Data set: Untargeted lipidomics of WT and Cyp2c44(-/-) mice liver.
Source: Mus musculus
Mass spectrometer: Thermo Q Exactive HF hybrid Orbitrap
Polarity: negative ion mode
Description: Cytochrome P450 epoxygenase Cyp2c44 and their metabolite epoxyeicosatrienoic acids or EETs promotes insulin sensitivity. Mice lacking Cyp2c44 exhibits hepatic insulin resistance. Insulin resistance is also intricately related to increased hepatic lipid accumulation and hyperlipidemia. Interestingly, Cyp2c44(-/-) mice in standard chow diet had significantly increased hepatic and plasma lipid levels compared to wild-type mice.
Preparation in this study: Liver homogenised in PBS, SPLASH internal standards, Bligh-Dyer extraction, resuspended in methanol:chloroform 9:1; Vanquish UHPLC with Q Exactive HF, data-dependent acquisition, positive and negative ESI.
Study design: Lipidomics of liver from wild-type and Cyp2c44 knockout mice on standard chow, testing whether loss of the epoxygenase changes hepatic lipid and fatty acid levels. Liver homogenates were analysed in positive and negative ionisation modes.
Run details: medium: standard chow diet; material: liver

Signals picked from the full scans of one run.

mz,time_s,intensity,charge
368.281,391,4.1e5,-
495.332,391,4.1e5,-
709.526,391,4.1e5,-
429.213,391,4.1e5,-
493.426,391,4.0e5,-
201.077,391,4.0e5,-
301.094,391,4.0e5,-
425.292,391,4.0e5,-
541.448,391,4.0e5,-
327.146,391,3.9e5,-
591.464,391,3.9e5,-
435.225,391,3.9e5,-
489.271,391,3.9e5,-
641.499,391,3.9e5,-
533.261,391,3.8e5,-
363.167,391,3.8e5,-
311.224,391,3.8e5,-
341.125,391,3.8e5,-
405.178,391,3.7e5,-
383.317,391,3.7e5,-
405.214,391,3.7e5,-
357.193,391,3.7e5,-
419.230,391,3.7e5,-
463.220,391,3.7e5,-
651.413,391,3.7e5,-
299.920,391,3.6e5,-
577.448,391,3.6e5,-
517.266,391,3.6e5,-
529.367,391,3.6e5,-
343.177,391,3.6e5,-
395.281,391,3.6e5,-
413.182,391,3.5e5,-
415.234,391,3.5e5,-
261.098,391,3.5e5,-
521.261,391,3.5e5,-
503.251,391,3.5e5,-
649.505,391,3.4e5,-
385.187,391,3.4e5,-
495.441,391,3.4e5,-
531.318,391,3.4e5,-
549.417,391,3.4e5,-
723.542,391,3.4e5,-
269.103,391,3.4e5,-
449.204,391,3.3e5,-
285.135,391,3.3e5,-
345.120,391,3.3e5,-
413.328,391,3.3e5,-
303.146,391,3.3e5,-
473.203,391,3.3e5,-
229.072,391,3.3e5,-
213.077,391,3.2e5,-
451.344,391,3.2e5,-
227.093,391,3.2e5,-
489.235,391,3.1e5,-
585.474,391,3.1e5,-
311.151,391,3.1e5,-
389.219,391,3.1e5,-
297.135,391,3.1e5,-
243.124,391,3.0e5,-
217.072,391,3.0e5,-
355.141,391,3.0e5,-
563.432,391,3.0e5,-
245.067,391,3.0e5,-
385.152,391,2.9e5,-
473.241,391,2.9e5,-
275.150,391,2.9e5,-
203.056,391,2.9e5,-
737.558,391,2.9e5,-
287.150,391,2.9e5,-
613.468,391,2.9e5,-
319.140,391,2.9e5,-
519.281,391,2.9e5,-
341.161,391,2.8e5,-
433.245,391,2.8e5,-
257.067,391,2.8e5,-
443.193,391,2.8e5,-
683.438,391,2.7e5,-
371.208,391,2.6e5,-
401.219,391,2.6e5,-
713.521,391,2.6e5,-
481.427,392,1.2e6,1
283.192,392,1.1e6,-
257.103,392,7.2e5,-
467.411,392,7.2e5,-
339.291,392,6.8e5,-
606.342,392,5.4e5,-
549.454,392,4.9e5,-
607.458,392,3.4e5,-
325.130,392,3.2e5,-
341.234,392,2.9e5,-
739.537,392,2.7e5,-
283.155,392,2.1e5,-
431.331,393,4.4e5,-
439.284,395,3.3e5,-
407.258,396,6.4e5,1
524.373,396,5.2e5,-
620.358,396,3.7e5,-
900.564,396,2.1e5,-
630.378,397,3.7e5,-
461.328,398,8.5e5,1
